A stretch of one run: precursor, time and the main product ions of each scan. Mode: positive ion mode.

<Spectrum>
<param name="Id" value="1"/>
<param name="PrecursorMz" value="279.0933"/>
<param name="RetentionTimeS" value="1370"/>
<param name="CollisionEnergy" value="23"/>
<MZ>279.093 202.078 101.870 93.986 164.941 51.079</MZ>
<height>100 40 8 7 7 7</height>
</Spectrum>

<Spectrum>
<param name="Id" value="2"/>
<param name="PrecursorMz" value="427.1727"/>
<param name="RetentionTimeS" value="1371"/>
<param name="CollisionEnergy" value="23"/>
<MZ>427.173 202.077 228.961 64.045 55.971 235.795 257.825 152.036</MZ>
<height>100 69 17 13 12 12 12 12</height>
</Spectrum>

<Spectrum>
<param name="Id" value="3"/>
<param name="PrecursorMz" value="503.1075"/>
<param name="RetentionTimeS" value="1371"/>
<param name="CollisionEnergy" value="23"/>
<MZ>202.078 299.061 415.037 149.045 281.051 167.056 359.029 203.084 490.084 88.978</MZ>
<height>100 41 31 27 23 22 22 20 19 18</height>
</Spectrum>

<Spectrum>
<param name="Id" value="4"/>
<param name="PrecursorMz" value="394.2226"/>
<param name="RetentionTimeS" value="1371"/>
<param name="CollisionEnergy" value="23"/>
<MZ>228.963 267.970 334.267 88.978 94.036</MZ>
<height>100 71 65 63 53</height>
</Spectrum>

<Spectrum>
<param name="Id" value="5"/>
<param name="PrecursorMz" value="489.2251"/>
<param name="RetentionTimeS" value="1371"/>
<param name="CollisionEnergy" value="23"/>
<MZ>489.226 228.968 52.043 157.168 58.986 118.856 177.960 139.964</MZ>
<height>100 7 6 5 5 5 5 4</height>
</Spectrum>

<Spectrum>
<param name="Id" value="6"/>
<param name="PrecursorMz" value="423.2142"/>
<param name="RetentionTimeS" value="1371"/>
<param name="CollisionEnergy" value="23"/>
<MZ>423.214 228.971 395.831 257.217 311.705 97.945 250.078 62.890 216.978</MZ>
<height>100 10 7 6 6 6 6 5 5</height>
</Spectrum>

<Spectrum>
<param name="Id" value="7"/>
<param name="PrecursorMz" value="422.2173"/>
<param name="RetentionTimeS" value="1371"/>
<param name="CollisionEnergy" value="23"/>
<MZ>228.964 88.978 315.142 98.984 292.861 116.951</MZ>
<height>100 75 69 68 66 64</height>
</Spectrum>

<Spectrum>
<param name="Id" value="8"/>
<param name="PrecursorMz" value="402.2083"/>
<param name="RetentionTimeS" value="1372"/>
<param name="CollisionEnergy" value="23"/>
<MZ>216.824 78.013 138.949 117.948 233.942 183.986 315.715 165.980</MZ>
<height>100 94 91 90 88 86 82 78</height>
</Spectrum>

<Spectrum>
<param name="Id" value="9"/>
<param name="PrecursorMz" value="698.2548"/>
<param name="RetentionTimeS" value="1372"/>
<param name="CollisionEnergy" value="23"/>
<MZ>295.104 228.964 299.060 585.047 673.931 370.276 358.675</MZ>
<height>100 89 68 65 64 60 54</height>
</Spectrum>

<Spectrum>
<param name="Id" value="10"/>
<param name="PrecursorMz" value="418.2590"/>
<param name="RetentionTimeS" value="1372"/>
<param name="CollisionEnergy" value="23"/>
<MZ>224.740 154.868 133.008 59.970 66.098 68.013 200.062 52.967</MZ>
<height>100 92 92 89 88 86 85 82</height>
</Spectrum>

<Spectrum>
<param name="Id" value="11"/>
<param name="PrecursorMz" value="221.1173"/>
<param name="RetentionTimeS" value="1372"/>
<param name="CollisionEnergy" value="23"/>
<MZ>221.117 90.977 134.913 158.957 117.922 104.131</MZ>
<height>100 12 7 7 6 6</height>
</Spectrum>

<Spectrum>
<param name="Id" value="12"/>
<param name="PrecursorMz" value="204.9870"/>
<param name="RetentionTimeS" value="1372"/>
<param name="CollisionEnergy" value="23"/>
<MZ>204.987 88.978 119.023 92.110 46.942 138.988</MZ>
<height>100 15 13 13 12 12</height>
</Spectrum>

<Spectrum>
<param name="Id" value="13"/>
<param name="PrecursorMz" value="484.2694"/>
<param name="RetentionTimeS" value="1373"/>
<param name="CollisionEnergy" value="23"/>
<MZ>228.966 418.267 302.273 68.936</MZ>
<height>100 86 77 75</height>
</Spectrum>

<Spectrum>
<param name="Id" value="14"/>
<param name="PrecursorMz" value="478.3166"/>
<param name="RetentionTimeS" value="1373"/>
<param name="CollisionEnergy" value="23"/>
<MZ>228.960 333.722 230.072 227.289 63.015 110.008 152.021 73.902</MZ>
<height>100 86 76 74 72 69 68 65</height>
</Spectrum>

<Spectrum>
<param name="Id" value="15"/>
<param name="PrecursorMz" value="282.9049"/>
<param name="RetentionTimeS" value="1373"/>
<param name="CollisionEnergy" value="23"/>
<MZ>228.970 109.012 76.095</MZ>
<height>100 34 32</height>
</Spectrum>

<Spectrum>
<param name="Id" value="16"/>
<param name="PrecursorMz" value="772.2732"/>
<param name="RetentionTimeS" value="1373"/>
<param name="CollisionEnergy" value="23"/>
<MZ>80.948 630.779 473.952 218.004 86.009 266.112 164.855 152.971 430.013</MZ>
<height>100 89 73 72 72 71 71 69 67</height>
</Spectrum>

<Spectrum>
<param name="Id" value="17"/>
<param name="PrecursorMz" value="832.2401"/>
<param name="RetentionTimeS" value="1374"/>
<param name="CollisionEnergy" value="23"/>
<MZ>355.070 299.061 429.088 281.052 221.085 239.096 202.089 503.106 415.035 656.646</MZ>
<height>100 34 18 17 15 13 12 11 10 10</height>
</Spectrum>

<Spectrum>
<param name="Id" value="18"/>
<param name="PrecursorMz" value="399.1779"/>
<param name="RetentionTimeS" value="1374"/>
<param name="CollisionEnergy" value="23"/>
<MZ>399.178 228.965 112.090 75.877</MZ>
<height>100 2 1 1</height>
</Spectrum>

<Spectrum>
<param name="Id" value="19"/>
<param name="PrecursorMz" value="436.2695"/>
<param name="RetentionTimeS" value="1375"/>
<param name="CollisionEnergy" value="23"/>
<MZ>390.719 70.008 264.928 212.049 55.085 229.049 51.948</MZ>
<height>100 98 97 91 91 91 88</height>
</Spectrum>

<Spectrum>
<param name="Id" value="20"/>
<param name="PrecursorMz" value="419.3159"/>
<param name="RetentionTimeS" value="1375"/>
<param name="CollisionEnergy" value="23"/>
<MZ>202.089 195.311 77.015 74.185 106.729 176.257 50.223 116.289 91.770 243.248</MZ>
<height>100 57 53 51 50 50 49 49 48 48</height>
</Spectrum>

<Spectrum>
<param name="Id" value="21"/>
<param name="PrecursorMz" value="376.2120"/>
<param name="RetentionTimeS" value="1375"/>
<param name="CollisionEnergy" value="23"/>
<MZ>88.978 374.022 117.028 363.885 214.225 64.954 232.105</MZ>
<height>100 94 81 80 75 68 66</height>
</Spectrum>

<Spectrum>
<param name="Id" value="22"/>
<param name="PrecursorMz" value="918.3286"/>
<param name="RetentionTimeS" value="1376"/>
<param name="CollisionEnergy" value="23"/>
<MZ>439.557 191.424 173.963 255.449 262.348</MZ>
<height>100 96 96 95 86</height>
</Spectrum>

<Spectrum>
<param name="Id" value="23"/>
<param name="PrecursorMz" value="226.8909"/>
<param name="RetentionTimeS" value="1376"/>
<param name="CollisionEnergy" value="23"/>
<MZ>226.891 57.532 123.455 216.416 152.286 51.791 81.975 64.380 60.130</MZ>
<height>100 47 47 47 44 43 41 38 37</height>
</Spectrum>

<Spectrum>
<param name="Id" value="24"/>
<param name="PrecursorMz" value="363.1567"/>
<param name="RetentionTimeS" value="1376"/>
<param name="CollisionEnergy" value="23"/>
<MZ>363.157 202.089 318.791 273.852 345.699 256.049</MZ>
<height>100 17 9 7 7 7</height>
</Spectrum>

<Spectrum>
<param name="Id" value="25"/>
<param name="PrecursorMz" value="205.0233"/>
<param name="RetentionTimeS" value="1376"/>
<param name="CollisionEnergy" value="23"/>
<MZ>205.023 202.090 88.978</MZ>
<height>100 27 19</height>
</Spectrum>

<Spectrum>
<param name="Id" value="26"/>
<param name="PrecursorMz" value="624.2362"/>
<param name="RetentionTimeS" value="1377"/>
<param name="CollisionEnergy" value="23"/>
<MZ>228.969 198.922 163.056 91.000</MZ>
<height>100 72 65 63</height>
</Spectrum>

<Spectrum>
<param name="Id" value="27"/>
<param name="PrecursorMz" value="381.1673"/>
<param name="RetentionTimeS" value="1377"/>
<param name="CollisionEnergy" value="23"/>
<MZ>381.167 228.965 74.940 204.789 57.068 200.010 50.928</MZ>
<height>100 6 5 5 5 5 4</height>
</Spectrum>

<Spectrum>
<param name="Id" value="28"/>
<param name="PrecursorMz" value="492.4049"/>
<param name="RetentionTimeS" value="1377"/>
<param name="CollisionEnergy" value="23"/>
<MZ>129.965 102.991 52.928 239.135 115.011 117.066 52.927</MZ>
<height>100 94 88 86 85 78 78</height>
</Spectrum>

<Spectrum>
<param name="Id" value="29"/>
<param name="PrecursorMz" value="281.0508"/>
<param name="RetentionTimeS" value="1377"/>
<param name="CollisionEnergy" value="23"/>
<MZ>281.051 143.873 223.783</MZ>
<height>100 57 56</height>
</Spectrum>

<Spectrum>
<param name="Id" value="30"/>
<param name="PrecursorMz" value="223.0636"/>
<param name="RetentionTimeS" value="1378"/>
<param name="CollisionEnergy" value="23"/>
<MZ>223.063 79.114 76.033 95.075</MZ>
<height>100 22 19 19</height>
</Spectrum>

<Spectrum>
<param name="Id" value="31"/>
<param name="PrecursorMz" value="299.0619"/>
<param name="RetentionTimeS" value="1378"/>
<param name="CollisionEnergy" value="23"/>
<MZ>225.128 299.063 198.175 50.979</MZ>
<height>100 54 39 37</height>
</Spectrum>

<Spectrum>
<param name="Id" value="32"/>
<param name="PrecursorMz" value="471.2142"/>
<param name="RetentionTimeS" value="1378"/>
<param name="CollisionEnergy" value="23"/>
<MZ>471.213 83.387 98.302 68.147 53.135 84.599 177.320 80.291 259.360 90.617</MZ>
<height>100 14 14 14 14 13 13 13 13 13</height>
</Spectrum>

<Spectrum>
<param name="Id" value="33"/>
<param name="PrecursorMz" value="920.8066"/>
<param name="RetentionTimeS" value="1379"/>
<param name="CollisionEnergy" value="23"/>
<MZ>228.966 440.162 732.070 294.155 671.870</MZ>
<height>100 68 66 65 61</height>
</Spectrum>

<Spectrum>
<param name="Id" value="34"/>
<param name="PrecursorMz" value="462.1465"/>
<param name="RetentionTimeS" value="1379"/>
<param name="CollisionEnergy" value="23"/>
<MZ>228.961 339.419 423.660 66.993 174.047 457.113 193.947</MZ>
<height>100 77 74 68 66 64 64</height>
</Spectrum>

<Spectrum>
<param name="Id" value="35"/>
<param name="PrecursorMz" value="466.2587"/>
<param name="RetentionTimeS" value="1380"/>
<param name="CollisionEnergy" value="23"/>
<MZ>79.088 252.775 146.060 101.093</MZ>
<height>100 97 94 93</height>
</Spectrum>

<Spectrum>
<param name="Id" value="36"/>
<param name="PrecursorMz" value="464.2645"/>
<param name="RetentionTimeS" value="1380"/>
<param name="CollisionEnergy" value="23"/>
<MZ>228.970 123.029 221.031 270.000 87.021 287.145 51.903</MZ>
<height>100 58 58 57 56 56 54</height>
</Spectrum>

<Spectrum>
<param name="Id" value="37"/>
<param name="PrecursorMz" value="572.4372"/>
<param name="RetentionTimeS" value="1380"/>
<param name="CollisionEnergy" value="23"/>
<MZ>288.775 520.964 321.025 141.885</MZ>
<height>100 88 87 80</height>
</Spectrum>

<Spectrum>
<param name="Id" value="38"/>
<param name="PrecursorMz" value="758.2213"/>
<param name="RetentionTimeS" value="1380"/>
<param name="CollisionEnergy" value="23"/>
<MZ>299.061 429.088 355.070 503.107 415.036 281.051 359.028 239.095 221.085 295.103</MZ>
<height>100 71 57 55 44 42 35 29 19 12</height>
</Spectrum>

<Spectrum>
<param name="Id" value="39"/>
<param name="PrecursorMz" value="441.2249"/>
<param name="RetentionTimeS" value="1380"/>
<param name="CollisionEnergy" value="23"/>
<MZ>441.224 228.963 376.281 71.065 280.335 155.882 357.702 164.920 287.096 117.042</MZ>
<height>100 4 3 3 3 3 3 3 3 3</height>
</Spectrum>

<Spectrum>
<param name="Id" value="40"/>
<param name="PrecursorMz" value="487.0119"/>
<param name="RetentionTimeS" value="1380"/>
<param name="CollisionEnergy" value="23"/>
<MZ>228.965 348.343 88.923 394.250 364.885 242.057</MZ>
<height>100 51 50 47 45 44</height>
</Spectrum>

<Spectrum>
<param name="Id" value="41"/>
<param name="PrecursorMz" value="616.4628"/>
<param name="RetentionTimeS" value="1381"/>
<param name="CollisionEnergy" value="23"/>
<MZ>569.552 69.999 558.160 85.086</MZ>
<height>100 97 93 76</height>
</Spectrum>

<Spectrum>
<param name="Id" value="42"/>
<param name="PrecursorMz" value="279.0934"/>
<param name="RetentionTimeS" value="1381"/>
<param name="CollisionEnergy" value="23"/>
<MZ>279.094 228.966 69.909 116.031 56.029 59.006</MZ>
<height>100 8 7 7 7 6</height>
</Spectrum>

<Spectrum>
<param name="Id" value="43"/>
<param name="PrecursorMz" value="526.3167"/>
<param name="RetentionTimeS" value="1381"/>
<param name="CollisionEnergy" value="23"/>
<MZ>195.908 373.452 107.081 63.979 183.164 149.821</MZ>
<height>100 96 89 88 82 79</height>
</Spectrum>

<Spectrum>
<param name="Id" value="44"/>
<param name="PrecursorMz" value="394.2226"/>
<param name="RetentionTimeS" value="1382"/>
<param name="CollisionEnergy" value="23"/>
<MZ>206.983 157.140 175.972 187.989</MZ>
<height>100 94 94 84</height>
</Spectrum>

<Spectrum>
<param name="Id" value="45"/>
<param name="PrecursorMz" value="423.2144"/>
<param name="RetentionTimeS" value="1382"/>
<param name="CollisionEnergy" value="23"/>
<MZ>423.214 98.102 75.073 145.271 81.382 92.208 60.873 89.470</MZ>
<height>100 6 6 5 5 5 5 5</height>
</Spectrum>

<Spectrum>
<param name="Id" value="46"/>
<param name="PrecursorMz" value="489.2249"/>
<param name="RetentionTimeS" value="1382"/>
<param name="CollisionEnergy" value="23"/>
<MZ>489.225 202.089 228.967 248.028 220.179 114.054 411.259 207.089 250.742 106.041</MZ>
<height>100 11 7 6 5 5 5 5 5 5</height>
</Spectrum>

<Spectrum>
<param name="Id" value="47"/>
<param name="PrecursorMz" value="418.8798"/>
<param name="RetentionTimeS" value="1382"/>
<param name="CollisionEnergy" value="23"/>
<MZ>202.089 180.138 150.017 214.981 230.037</MZ>
<height>100 62 55 52 52</height>
</Spectrum>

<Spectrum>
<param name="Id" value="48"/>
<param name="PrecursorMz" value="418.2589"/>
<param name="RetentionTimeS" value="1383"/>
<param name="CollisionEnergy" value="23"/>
<MZ>251.847 271.194 327.878 110.942 104.064</MZ>
<height>100 88 85 77 76</height>
</Spectrum>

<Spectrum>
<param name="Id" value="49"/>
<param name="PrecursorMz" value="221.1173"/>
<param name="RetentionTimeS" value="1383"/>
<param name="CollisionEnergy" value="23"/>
<MZ>221.117 90.977 202.089 115.058 60.904 120.845 94.866</MZ>
<height>100 27 12 6 6 5 5</height>
</Spectrum>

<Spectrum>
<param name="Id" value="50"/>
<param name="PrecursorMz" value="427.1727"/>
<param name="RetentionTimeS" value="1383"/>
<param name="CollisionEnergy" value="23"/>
<MZ>427.172 153.502 58.852 118.938 78.009 65.332 55.728 225.302 83.333</MZ>
<height>100 19 17 16 14 14 14 14 14</height>
</Spectrum>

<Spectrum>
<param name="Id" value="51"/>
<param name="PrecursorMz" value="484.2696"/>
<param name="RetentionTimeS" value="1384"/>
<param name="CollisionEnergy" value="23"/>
<MZ>228.971 331.070 193.983 77.872 100.850 243.223 71.914 164.919 370.081</MZ>
<height>100 64 56 55 53 53 49 49 45</height>
</Spectrum>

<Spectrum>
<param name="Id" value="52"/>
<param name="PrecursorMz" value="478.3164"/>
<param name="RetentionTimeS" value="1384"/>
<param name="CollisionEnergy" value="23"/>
<MZ>228.965 431.229 94.643 301.961 86.816 65.541 57.297 119.797 159.504</MZ>
<height>100 66 65 64 64 61 61 58 58</height>
</Spectrum>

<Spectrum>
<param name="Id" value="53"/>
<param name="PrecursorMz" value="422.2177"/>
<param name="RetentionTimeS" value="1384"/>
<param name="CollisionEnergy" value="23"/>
<MZ>228.969 59.973 62.892 138.058 317.878 242.825 161.136</MZ>
<height>100 78 70 70 66 64 60</height>
</Spectrum>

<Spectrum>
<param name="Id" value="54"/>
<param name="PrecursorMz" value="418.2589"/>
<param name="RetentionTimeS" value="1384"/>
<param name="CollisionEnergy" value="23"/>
<MZ>202.078 362.706 126.142 350.892 134.122</MZ>
<height>100 16 16 15 15</height>
</Spectrum>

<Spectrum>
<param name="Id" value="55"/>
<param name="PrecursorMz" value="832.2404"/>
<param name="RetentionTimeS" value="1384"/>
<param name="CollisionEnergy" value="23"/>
<MZ>355.070 202.078 299.062 221.084 429.088 239.095 281.052 359.028 503.107 580.671</MZ>
<height>100 51 20 19 18 16 14 11 10 9</height>
</Spectrum>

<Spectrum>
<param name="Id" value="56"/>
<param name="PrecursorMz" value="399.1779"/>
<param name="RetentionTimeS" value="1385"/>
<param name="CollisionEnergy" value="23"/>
<MZ>399.178 202.077 228.969 58.073 166.129 295.739 154.183 283.284 79.105 282.099</MZ>
<height>100 9 3 2 2 2 2 2 2 2</height>
</Spectrum>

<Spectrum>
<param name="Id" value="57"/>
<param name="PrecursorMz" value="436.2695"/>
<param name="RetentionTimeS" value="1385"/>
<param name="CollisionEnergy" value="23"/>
<MZ>202.078 430.490 336.850 203.084 312.716</MZ>
<height>100 19 17 17 15</height>
</Spectrum>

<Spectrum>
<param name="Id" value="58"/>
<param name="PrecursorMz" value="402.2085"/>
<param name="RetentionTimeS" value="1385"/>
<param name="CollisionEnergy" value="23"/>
<MZ>228.969 202.078 228.954 204.788 57.950 69.951</MZ>
<height>100 74 23 14 14 13</height>
</Spectrum>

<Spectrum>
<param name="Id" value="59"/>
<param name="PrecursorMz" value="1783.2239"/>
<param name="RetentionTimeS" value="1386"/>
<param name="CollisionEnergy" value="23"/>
<MZ>202.077 700.079 228.959 154.039 206.371 338.153 657.356 285.908 216.967</MZ>
<height>100 21 20 20 19 19 19 19 18</height>
</Spectrum>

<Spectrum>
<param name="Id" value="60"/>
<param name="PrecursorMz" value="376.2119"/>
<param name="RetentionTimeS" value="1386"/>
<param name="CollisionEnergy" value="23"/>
<MZ>202.078 228.961 55.060 140.881 148.091 61.910 274.008 50.965 129.928</MZ>
<height>100 21 16 15 15 14 13 13 13</height>
</Spectrum>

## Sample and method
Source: Homo sapiens
MS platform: Thermo Orbitrap Exploris 240
Sample: strain: HFF-hTERT fibroblasts; material: cultured fibroblast cells; treatment: mock infection; time: 72 hours post infection; infection status: Uninfected; sample source: Primary human fibroblast cells (HFF)
Title: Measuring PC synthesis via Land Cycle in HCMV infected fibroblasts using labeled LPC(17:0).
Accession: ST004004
